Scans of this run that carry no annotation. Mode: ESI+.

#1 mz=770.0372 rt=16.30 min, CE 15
250.1219 | 516
286.0599 | 516
459.9848 | 333
467.2969 | 349
567.2634 | 563
640.4752 | 365
650.2745 | 460
672.8268 | 556
765.5599 | 1000
767.8602 | 421

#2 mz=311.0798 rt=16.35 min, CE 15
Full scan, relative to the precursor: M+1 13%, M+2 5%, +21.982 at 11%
128.1391 | 414
156.8904 | 166
209.8727 | 1000
209.8801 | 176
210.8687 | 241
210.8754 | 328
211.8708 | 352
227.8817 | 390
250.8960 | 185
269.0758 | 159

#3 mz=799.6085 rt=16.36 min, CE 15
110.0745 | 403
146.0000 | 600
373.0286 | 618
518.7636 | 427
675.4370 | 1000
731.8714 | 600
753.3708 | 800
765.8429 | 500
770.8487 | 582
777.3089 | 446

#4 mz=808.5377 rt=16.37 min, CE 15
125.0030 | 1000
143.1183 | 932
389.1873 | 644
395.2112 | 808
442.2872 | 658
461.0748 | 644
683.3448 | 616
704.5821 | 726
773.4437 | 986
796.6113 | 781

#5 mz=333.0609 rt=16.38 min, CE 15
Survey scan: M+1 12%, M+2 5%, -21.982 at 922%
127.8876 | 672
132.9041 | 442
161.8657 | 406
172.8653 | 1000
204.8368 | 635
205.8396 | 761
232.8260 | 651
233.8303 | 415
233.8382 | 452
289.7870 | 620

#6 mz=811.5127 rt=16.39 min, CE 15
126.0887 | 627
225.1219 | 843
321.9663 | 627
451.4697 | 902
486.2068 | 843
572.7346 | 627
590.9239 | 706
650.2357 | 706
746.3378 | 667
759.9414 | 1000

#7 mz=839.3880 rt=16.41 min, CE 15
108.0691 | 755
306.9738 | 789
395.1386 | 622
403.8428 | 522
597.8295 | 533
672.1530 | 600
691.1899 | 600
740.1744 | 567
755.6964 | 833
825.4188 | 1000

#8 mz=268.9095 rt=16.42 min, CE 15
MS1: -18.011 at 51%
112.9022 | 291
117.0610 | 189
128.8946 | 386
168.8804 | 244
177.2015 | 213
180.9229 | 189
198.9344 | 467
241.2704 | 213
249.1833 | 1000
263.1224 | 449

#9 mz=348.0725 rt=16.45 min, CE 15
128.8948 | 95
136.0619 | 957
185.8389 | 79
204.8341 | 1000
204.8426 | 154
212.8229 | 141
220.8269 | 81
258.8267 | 83
266.8330 | 421
266.8400 | 101

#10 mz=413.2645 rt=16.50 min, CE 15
131.0177 | 407
204.8350 | 1000
260.7672 | 562
265.8070 | 821
267.8090 | 477
283.8236 | 572
284.8142 | 377
293.9710 | 338
301.1377 | 346
340.0920 | 385

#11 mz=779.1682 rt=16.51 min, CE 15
391.7912 | 776
535.5917 | 569
549.6038 | 535
550.9909 | 466
565.6664 | 466
644.6870 | 1000
666.0519 | 517
666.9323 | 500
675.1471 | 517
687.1425 | 466

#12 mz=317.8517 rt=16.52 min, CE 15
111.8688 | 536
113.9008 | 478
116.9295 | 449
141.8841 | 580
169.9073 | 478
187.8928 | 493
200.0404 | 565
204.8341 | 1000
221.8574 | 464
232.8360 | 520

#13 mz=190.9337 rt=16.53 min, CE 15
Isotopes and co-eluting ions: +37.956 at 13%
107.0514 | 1000
152.9202 | 882

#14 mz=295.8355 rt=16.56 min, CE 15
116.9312 | 433
136.1675 | 260
145.8742 | 298
171.8574 | 1000
171.9858 | 291
192.8693 | 354
207.8826 | 394
210.8870 | 276
217.8700 | 315
233.8591 | 339

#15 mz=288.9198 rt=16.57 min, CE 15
107.0881 | 703
111.8962 | 721
128.8754 | 735
130.8774 | 600
144.8692 | 905
172.8600 | 995
172.8658 | 1000
189.8672 | 925
202.9258 | 555
212.8684 | 851

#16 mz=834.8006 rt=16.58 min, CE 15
184.0524 | 1000
275.0997 | 623
315.0366 | 604
436.1290 | 642
511.2210 | 792
570.6500 | 642
579.8302 | 698
724.5802 | 736
776.5920 | 773
782.3809 | 849

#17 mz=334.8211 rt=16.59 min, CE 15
133.1223 | 713
148.0564 | 455
171.8607 | 1000
189.8506 | 634
189.8660 | 612
205.8405 | 628
242.9061 | 475
249.8358 | 871
277.8792 | 525
279.8667 | 693

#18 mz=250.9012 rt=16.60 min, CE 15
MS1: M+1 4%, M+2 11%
116.9333 | 475
127.0379 | 438
128.8923 | 393
132.9055 | 1000
148.9247 | 458
150.9236 | 458
151.8669 | 396
192.9329 | 417
215.0507 | 625
215.1225 | 396

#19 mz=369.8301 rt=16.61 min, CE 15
137.0570 | 392
148.0617 | 493
205.8441 | 620
214.9193 | 418
248.8284 | 1000
250.8357 | 430
277.8081 | 607
284.7969 | 607
293.8315 | 405
298.2752 | 418

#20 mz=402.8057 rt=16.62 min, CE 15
136.0609 | 940
173.8697 | 1000
266.2845 | 765
289.3521 | 824
294.7961 | 843
295.8454 | 804
311.8697 | 765
313.8468 | 784
319.7764 | 804
321.1165 | 941

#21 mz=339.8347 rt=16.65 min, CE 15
139.8898 | 725
171.8563 | 609
177.0187 | 667
181.0721 | 725
188.8681 | 1000
190.8416 | 652
192.8324 | 594
192.8413 | 580
207.8827 | 971
262.8636 | 623

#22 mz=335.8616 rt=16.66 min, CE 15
130.9075 | 533
155.8646 | 747
187.8301 | 973
189.8701 | 1000
206.8201 | 600
233.8384 | 773
250.8415 | 863
278.8342 | 613
279.8689 | 653
292.7616 | 653

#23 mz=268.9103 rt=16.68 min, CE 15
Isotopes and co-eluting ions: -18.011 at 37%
123.0835 | 1000
127.8894 | 869
140.1259 | 632
171.8575 | 927
178.9205 | 684
184.8580 | 842
186.8831 | 711
187.8516 | 895
193.8697 | 789
198.8153 | 842

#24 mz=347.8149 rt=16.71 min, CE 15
122.0987 | 73
136.0623 | 121
204.8333 | 1000
205.8327 | 127
206.8268 | 87
222.8439 | 101
257.8242 | 73
266.8372 | 115
267.8329 | 107
284.8401 | 103

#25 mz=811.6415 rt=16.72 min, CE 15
176.1155 | 796
425.1693 | 714
508.5397 | 877
517.2119 | 1000
612.5716 | 694
652.2822 | 694
698.7814 | 877
744.7347 | 694
749.5534 | 898
757.7798 | 755

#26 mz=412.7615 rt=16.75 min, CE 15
204.8335 | 644
222.8422 | 499
248.8306 | 610
260.7719 | 555
265.8047 | 1000
266.8083 | 788
267.8058 | 577
278.8789 | 610
339.8271 | 721
357.8050 | 655

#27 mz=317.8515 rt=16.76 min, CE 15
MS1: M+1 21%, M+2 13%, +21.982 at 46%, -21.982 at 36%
129.9042 | 650
143.1067 | 575
171.8586 | 1000
184.8866 | 700
206.8390 | 650
233.8627 | 675
234.8747 | 650
256.8810 | 650
257.8593 | 925
278.7468 | 600

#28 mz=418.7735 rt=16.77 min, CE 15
140.0678 | 919
252.7909 | 839
256.9317 | 855
261.7898 | 629
274.7419 | 677
289.7915 | 855
290.1108 | 1000
301.8460 | 709
318.8107 | 693
333.8438 | 726

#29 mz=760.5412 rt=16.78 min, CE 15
362.6708 | 959
416.0367 | 673
513.2784 | 877
521.6942 | 653
538.6602 | 673
560.2693 | 775
610.8461 | 755
622.7777 | 694
641.7838 | 1000
685.6356 | 755

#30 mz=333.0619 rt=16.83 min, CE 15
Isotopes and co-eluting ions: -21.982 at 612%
156.8993 | 514
158.9273 | 560
184.8392 | 469
185.8358 | 908
187.8321 | 1000
187.8756 | 605
252.8268 | 560
273.8678 | 575
285.1845 | 771
290.8625 | 484

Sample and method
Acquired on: Waters SYNAPT G2-S
